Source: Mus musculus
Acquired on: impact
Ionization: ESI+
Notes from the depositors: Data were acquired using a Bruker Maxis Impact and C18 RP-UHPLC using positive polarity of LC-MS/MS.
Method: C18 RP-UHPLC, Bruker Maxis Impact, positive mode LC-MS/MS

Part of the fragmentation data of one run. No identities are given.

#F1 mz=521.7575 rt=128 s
86.096 34
119.050 48
130.084 57
131.082 48
136.076 999
137.079 99
147.077 32
147.112 43
160.077 32
175.070 38
178.082 68
189.085 51
199.072 44
201.087 84
201.121 36
217.081 124
223.108 161
228.095 43
233.093 46
234.143 186
251.103 81
270.106 71
288.119 114
302.108 44
347.229 35
357.145 41
428.181 71
497.202 35

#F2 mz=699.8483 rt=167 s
70.067 35
110.071 45
129.102 240
161.091 38
183.147 31
229.155 999
230.112 33
230.158 140
253.097 33
300.118 37
318.128 46
357.250 71
389.173 33
438.172 33
612.275 31
634.303 38
640.267 39
668.340 33
691.838 33
699.846 396

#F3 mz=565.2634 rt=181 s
72.082 176
112.086 58
120.081 642
121.085 57
136.076 232
158.092 69
171.149 999
172.151 73
175.119 442
176.124 53
189.088 46
199.144 318
217.085 65
219.150 103
231.062 100
235.108 118
237.123 90
263.103 130
273.119 182
290.146 94
314.099 72
332.108 93
378.129 109
436.182 64
453.212 64
479.178 64
554.257 293
555.264 91

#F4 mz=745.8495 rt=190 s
86.098 60
164.070 63
173.092 86
182.080 147
187.109 52
201.088 73
213.085 93
215.140 56
219.110 58
230.114 999
231.116 131
232.117 42
243.103 45
243.137 58
245.117 154
312.157 43
329.179 48
330.130 54
332.141 74
346.128 47
357.178 45
360.124 63
399.149 73
417.166 42
505.238 64
512.232 76
633.281 42
743.422 76

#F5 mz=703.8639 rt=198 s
70.067 200
86.098 228
120.080 197
127.051 202
136.076 403
147.112 240
155.047 241
171.113 499
172.073 272
181.098 380
199.108 441
201.123 277
211.144 218
218.148 241
229.118 388
252.098 205
282.181 253
319.201 364
335.136 291
352.164 285
353.151 255
427.220 268
428.250 302
482.262 280
595.349 229
618.331 999
618.834 873
619.334 280

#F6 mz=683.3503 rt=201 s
86.097 68
129.102 106
136.076 999
137.079 118
141.101 72
169.097 210
187.109 195
201.124 128
204.135 205
207.113 126
215.103 358
235.108 111
245.077 106
251.103 168
279.099 110
282.181 223
292.130 92
316.151 86
317.219 107
378.166 277
395.266 176
407.157 73
446.262 87
449.205 70
466.303 190
506.224 92
561.287 125
660.359 73

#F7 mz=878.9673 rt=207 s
136.076 169
147.113 115
183.149 356
184.152 43
211.145 215
249.160 296
250.163 48
260.198 202
277.155 206
282.182 166
326.171 101
374.208 119
375.224 141
396.224 60
558.330 46
585.363 216
586.364 71
672.392 104
732.381 114
732.882 82
733.383 42
740.893 999
741.394 819
741.896 387
742.396 121
822.425 56
822.926 53
878.966 377

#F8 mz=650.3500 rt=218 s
86.097 75
110.070 999
111.073 59
136.074 58
137.059 54
138.063 54
175.117 259
185.090 117
213.085 290
234.132 175
235.117 528
236.121 75
251.100 65
271.174 66
332.132 281
333.132 69
376.147 103
463.178 89
552.224 80
581.821 170
582.322 107
582.821 72
601.397 100
641.345 569
641.846 503
642.348 153
642.844 55
650.351 856

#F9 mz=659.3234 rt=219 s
86.096 142
106.048 66
127.085 65
136.075 68
141.101 148
147.074 112
155.080 117
169.095 154
173.126 73
175.069 263
186.122 999
187.124 94
193.080 309
201.122 97
214.117 238
244.088 131
256.128 79
280.109 91
284.121 612
285.125 111
369.211 156
397.203 450
398.202 89
496.270 175
497.276 66
534.762 74
610.315 64
625.313 165

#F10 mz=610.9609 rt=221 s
110.069 231
120.080 127
130.063 209
132.079 129
141.099 106
147.109 123
159.088 999
160.092 165
169.093 214
180.098 178
212.100 402
214.115 101
235.104 112
252.104 395
294.177 139
311.166 249
326.167 107
351.170 382
352.173 104
478.254 104
482.208 252
570.231 593
571.232 242
581.276 135
588.241 350
589.246 118
604.332 222
605.338 103

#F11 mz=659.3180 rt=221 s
86.095 334
110.070 182
120.079 353
129.100 165
136.072 321
157.130 110
159.086 136
185.089 214
185.161 149
186.122 161
187.104 136
201.119 140
213.156 140
215.135 999
233.160 470
245.110 139
261.155 630
284.118 160
302.165 219
303.169 116
329.093 284
360.219 159
391.192 142
428.245 142
442.177 155
443.171 119
447.252 181
570.229 211

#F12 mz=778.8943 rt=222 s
86.095 271
173.123 199
175.066 125
175.114 137
201.117 280
203.060 275
270.136 196
288.147 255
298.131 555
316.141 354
355.151 146
367.150 158
385.161 999
386.163 199
403.171 568
404.173 111
416.250 117
470.248 110
477.758 294
478.260 187
480.232 107
487.285 227
498.241 359
521.272 167
585.271 154
600.366 147
603.281 195
728.420 150

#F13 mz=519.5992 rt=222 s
86.094 791
101.068 178
120.077 212
130.046 211
158.088 225
173.123 884
175.066 454
175.113 486
185.087 191
197.122 213
199.100 300
200.098 237
201.118 472
203.059 297
214.148 205
227.095 354
244.122 179
270.136 250
271.168 227
288.147 240
288.194 186
298.130 274
313.176 183
355.151 342
385.160 410
416.249 246
487.284 999
488.286 246

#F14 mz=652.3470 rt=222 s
86.095 154
136.071 102
171.107 80
175.113 224
185.159 999
186.162 117
199.102 378
213.153 987
214.156 127
215.132 146
227.096 503
228.098 82
271.167 79
288.194 291
310.132 74
314.198 226
328.139 97
340.177 230
417.233 70
488.269 215
495.751 701
496.254 404
496.753 110
537.267 91
546.275 321
546.776 204
643.344 131
643.843 90

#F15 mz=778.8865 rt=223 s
86.094 357
173.121 248
175.065 156
175.111 189
201.116 309
203.058 321
270.134 227
288.145 243
288.190 103
298.128 554
316.138 355
355.147 179
367.147 175
385.156 999
386.159 203
403.166 513
404.170 107
416.244 140
477.753 265
478.255 139
487.280 208
498.235 324
516.244 96
521.266 104
585.265 117
600.356 121
603.274 172
728.411 145

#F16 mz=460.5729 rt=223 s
72.079 86
86.093 120
120.076 999
121.078 71
126.017 84
129.098 420
130.098 55
144.077 59
147.106 209
159.106 133
162.085 102
191.109 67
207.104 842
208.106 113
215.132 144
216.132 51
226.110 142
233.155 77
235.098 226
236.100 52
244.119 179
244.157 333
249.113 116
277.106 123
297.142 64
334.124 87
364.138 107
396.208 53

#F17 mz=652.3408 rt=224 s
86.094 271
120.077 115
129.096 123
136.070 130
171.106 161
175.112 256
185.157 999
186.161 154
197.119 119
199.099 336
201.076 109
213.151 939
214.154 186
215.131 229
227.093 500
235.098 125
249.114 176
262.130 108
288.191 306
314.196 240
328.139 151
340.175 263
488.264 322
495.747 577
496.251 372
496.749 134
546.270 202
546.772 206

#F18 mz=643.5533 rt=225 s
72.080 153
86.094 303
110.068 533
120.077 308
129.061 141
129.098 165
130.081 232
147.108 416
185.158 156
186.117 217
197.120 378
214.110 363
215.131 999
243.124 319
260.187 459
324.181 117
372.154 159
376.172 117
390.169 131
425.705 181
426.203 121
439.702 200
440.203 126
446.282 231
538.244 124
551.754 185
552.255 127
574.335 129

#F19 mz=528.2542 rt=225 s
72.080 174
102.052 94
120.076 999
126.018 205
129.098 168
147.107 210
159.106 204
186.119 102
187.101 183
207.104 594
208.055 91
208.106 133
215.130 237
233.155 91
235.098 469
243.124 132
249.115 195
262.131 327
277.108 326
284.117 136
333.167 346
333.207 137
335.224 111
351.219 169
364.136 308
390.190 146
480.230 274
481.231 109

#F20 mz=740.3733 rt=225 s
86.094 264
102.052 289
120.076 353
136.070 779
143.112 172
171.106 719
175.112 525
177.096 136
187.064 250
265.107 209
272.152 153
274.179 265
300.144 999
301.148 183
350.123 208
387.259 619
388.259 144
407.141 132
435.207 206
463.203 168
500.337 259
571.373 269
572.374 133
590.805 232
591.309 145
685.411 609
686.416 276
740.373 691

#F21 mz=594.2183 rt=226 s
126.017 206
197.124 44
199.142 38
208.056 238
211.139 36
225.155 36
227.135 142
229.150 45
235.140 36
253.149 109
283.194 35
317.215 137
318.218 36
335.225 828
336.228 257
337.235 39
352.146 76
353.234 234
354.240 55
378.158 60
408.206 44
460.234 698
461.238 202
462.238 66
478.245 999
479.247 321
480.244 84
496.254 46

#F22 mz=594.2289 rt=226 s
126.020 224
199.144 55
208.059 280
209.063 40
209.128 43
225.159 35
227.138 169
228.143 39
229.154 61
235.140 51
241.154 32
253.154 112
295.200 36
317.221 133
335.230 861
336.235 248
337.239 43
352.149 62
353.240 211
354.242 54
378.166 51
408.211 34
460.242 664
461.245 183
462.245 52
478.253 999
479.256 289
480.252 81

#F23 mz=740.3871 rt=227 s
86.096 336
102.053 213
120.078 429
136.073 999
171.109 531
175.116 531
185.160 213
187.066 229
201.118 237
229.112 218
247.103 146
265.112 195
274.178 266
293.107 183
299.165 147
300.150 857
301.153 170
350.129 217
387.264 597
388.266 151
435.213 167
500.346 302
571.379 374
590.821 172
628.330 337
685.420 560
686.432 201
740.385 513

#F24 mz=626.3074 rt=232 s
186.125 43
284.124 34
477.992 30
478.994 30
541.011 109
559.018 42
622.029 58
623.033 999
624.034 291

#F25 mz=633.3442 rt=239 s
86.098 943
110.072 225
120.081 137
129.103 90
147.113 173
157.133 376
173.130 586
180.104 92
185.129 429
187.104 82
199.181 999
200.183 142
201.124 279
227.176 521
229.118 108
234.145 251
251.149 107
254.150 215
272.165 188
298.214 228
316.154 162
345.150 99
382.141 114
387.160 88
420.222 89
491.264 175
566.266 80
604.349 111

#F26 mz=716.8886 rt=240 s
86.097 100
120.083 107
126.022 103
175.118 257
180.101 213
189.088 153
199.072 401
201.124 124
217.082 155
228.137 125
256.094 999
257.096 98
274.105 715
275.109 129
282.180 129
303.173 210
327.169 141
345.178 504
346.181 149
355.165 162
373.174 671
374.177 96
462.268 187
486.253 98
547.286 169
554.246 127
648.338 271
649.341 138

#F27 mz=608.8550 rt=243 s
86.097 275
129.102 155
143.117 132
159.080 139
180.102 119
187.073 275
200.141 140
230.151 94
244.093 593
270.182 203
284.197 90
286.141 140
294.151 219
311.173 269
329.185 264
343.237 143
357.178 181
358.154 138
359.163 999
360.165 230
383.268 99
400.223 105
407.229 145
428.216 157
464.222 132
466.236 134
499.323 123
563.324 272

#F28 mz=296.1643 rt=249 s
81.059 111
83.088 86
96.082 273
108.082 72
110.061 703
124.076 999
125.083 403
126.094 145
136.076 480
151.115 73
162.081 74
164.072 484
180.103 118
181.107 78
211.123 543
212.129 453
223.117 117
224.129 100
225.138 485
226.145 126
269.130 156
270.134 163
271.142 264
272.149 120
283.149 388
284.147 130
285.162 979
286.167 175

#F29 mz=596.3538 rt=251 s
86.098 48
166.087 44
175.118 39
187.145 38
268.091 33
286.103 90
343.167 437
344.174 999
345.179 784
346.185 131
468.248 146
469.256 159
470.267 919
471.270 288
593.335 290
594.337 129
596.355 233

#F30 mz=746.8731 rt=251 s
86.099 134
110.072 44
120.080 54
129.102 51
136.079 84
141.102 81
143.120 41
159.092 59
169.098 106
173.131 42
175.119 56
180.102 96
187.105 42
201.125 44
203.103 999
204.108 132
229.160 50
236.106 76
267.108 47
303.171 62
316.185 64
369.197 49
383.159 47
417.212 45
426.228 44
470.261 43
514.737 56
722.318 61

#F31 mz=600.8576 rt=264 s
86.098 406
129.103 151
141.066 188
143.119 310
147.113 277
157.133 245
159.077 268
171.114 283
185.130 242
187.072 726
217.138 121
242.151 232
244.093 999
270.182 541
278.155 423
284.198 219
286.140 187
311.173 321
329.184 366
341.220 118
355.236 292
355.269 143
357.178 321
383.267 184
391.238 336
428.215 137
454.304 178
547.331 341

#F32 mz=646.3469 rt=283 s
86.096 60
120.082 60
149.072 63
169.136 76
180.104 160
185.130 86
187.120 78
215.140 999
216.145 221
260.108 98
279.121 80
281.119 55
297.133 63
303.174 121
308.116 59
331.145 99
392.204 97
400.230 63
405.171 76
444.231 58
573.269 74
644.402 75

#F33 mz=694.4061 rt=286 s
86.099 83
120.080 174
121.086 68
147.118 52
157.097 155
159.091 71
169.095 72
185.088 99
215.140 999
216.143 188
226.119 69
231.107 71
233.168 56
248.140 139
276.138 93
302.172 420
303.174 97
316.166 66
355.264 173
372.195 133
373.191 58
389.221 166
411.297 54
425.173 52
429.236 55
486.279 76
542.299 59
559.324 61

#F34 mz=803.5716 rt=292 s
323.240 60
341.249 999
342.253 248
355.265 98
359.260 443
360.264 109
373.276 78
377.269 43
412.308 33

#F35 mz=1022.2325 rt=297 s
337.255 79
355.265 660
356.269 168
373.276 999
374.279 278
375.282 41
391.287 707
392.290 193
393.293 32
817.587 64
818.590 34

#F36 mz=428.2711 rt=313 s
145.102 45
147.117 43
159.118 54
161.133 39
185.133 31
199.149 37
213.165 69
227.181 37
245.156 55
254.205 38
259.171 31
261.187 41
337.256 42
355.266 999
356.269 236
357.272 41
373.277 80
393.212 41
411.223 135
412.228 40

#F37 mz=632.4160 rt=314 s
337.253 54
355.265 999
356.269 265
357.274 64
373.276 212
374.280 48
429.236 44
447.243 201
448.251 66
465.255 535
466.258 130
483.264 103

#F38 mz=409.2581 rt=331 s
121.098 61
135.119 47
143.086 50
145.105 56
147.115 54
149.099 49
161.132 76
231.098 45
337.212 48
355.269 77
407.241 60
409.258 999

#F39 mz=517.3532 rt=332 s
148.006 53
229.118 52
372.149 96
390.163 138
429.230 50
431.254 57
447.246 58
465.257 58
497.326 143
499.348 119
501.355 370
502.325 53
502.365 69
514.327 174
515.341 297
517.351 999

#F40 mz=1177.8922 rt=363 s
339.270 37
357.281 999
358.283 218
359.287 32
375.291 154
376.294 31
785.596 60
786.601 41

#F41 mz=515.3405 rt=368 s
126.023 264
151.076 999
152.079 143
175.114 74
189.128 49
191.108 99
205.122 47
362.240 58
374.242 31
513.321 66
515.338 245

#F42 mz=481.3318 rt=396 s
81.072 49
95.086 42
109.102 45
121.104 30
149.097 630
150.102 73
151.076 64
155.011 62
165.053 51
165.094 49
216.064 33
308.294 167
313.277 65
339.291 999
340.294 200
341.299 54
479.292 34
481.333 224

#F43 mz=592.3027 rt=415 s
180.103 424
181.104 47
299.141 300
300.144 55
301.156 999
302.160 146
303.171 189
442.233 130
443.237 43
460.243 47
466.236 134
467.237 37
592.296 57

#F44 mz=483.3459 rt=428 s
341.307 236
342.309 131
481.361 231
483.347 999

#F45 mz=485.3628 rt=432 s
130.053 7
339.228 6
467.355 13
471.350 6
483.317 15
485.362 999

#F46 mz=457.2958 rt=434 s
147.121 39
149.095 74
165.091 252
166.096 41
303.187 49
317.180 65
357.236 54
455.265 40
455.336 231
457.293 999

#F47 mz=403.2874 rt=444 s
123.079 61
151.076 999
152.078 74
177.091 59
191.110 170
205.121 50
293.178 39
311.195 196
312.197 47
329.202 129
385.277 48

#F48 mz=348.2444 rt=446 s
97.102 34
112.029 123
121.103 79
131.003 220
149.012 210
167.023 137
223.048 141
230.136 43
237.220 44
293.181 195
294.183 62
311.192 999
312.194 150
329.201 579
330.204 134

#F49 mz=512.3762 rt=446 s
95.086 47
112.029 215
121.034 63
121.101 48
131.001 130
135.116 38
149.014 109
167.023 60
193.117 180
223.050 225
224.058 42
230.136 385
237.220 63
239.139 41
293.180 159
311.190 694
311.259 50
312.192 154
329.200 400
330.205 84
341.308 122
342.312 49
348.245 999
348.746 424
349.248 96
367.219 96
385.225 104
386.238 40

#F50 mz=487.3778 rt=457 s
187.035 149
321.274 99
347.225 60
469.330 54
484.352 58
485.326 381
487.376 999

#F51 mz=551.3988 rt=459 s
95.086 54
131.002 142
149.012 174
167.024 79
197.120 339
206.125 295
223.049 31
243.144 167
263.237 93
319.196 157
320.199 32
337.206 715
337.276 74
338.210 135
355.217 104
374.259 999
374.761 533
375.262 142
393.233 71
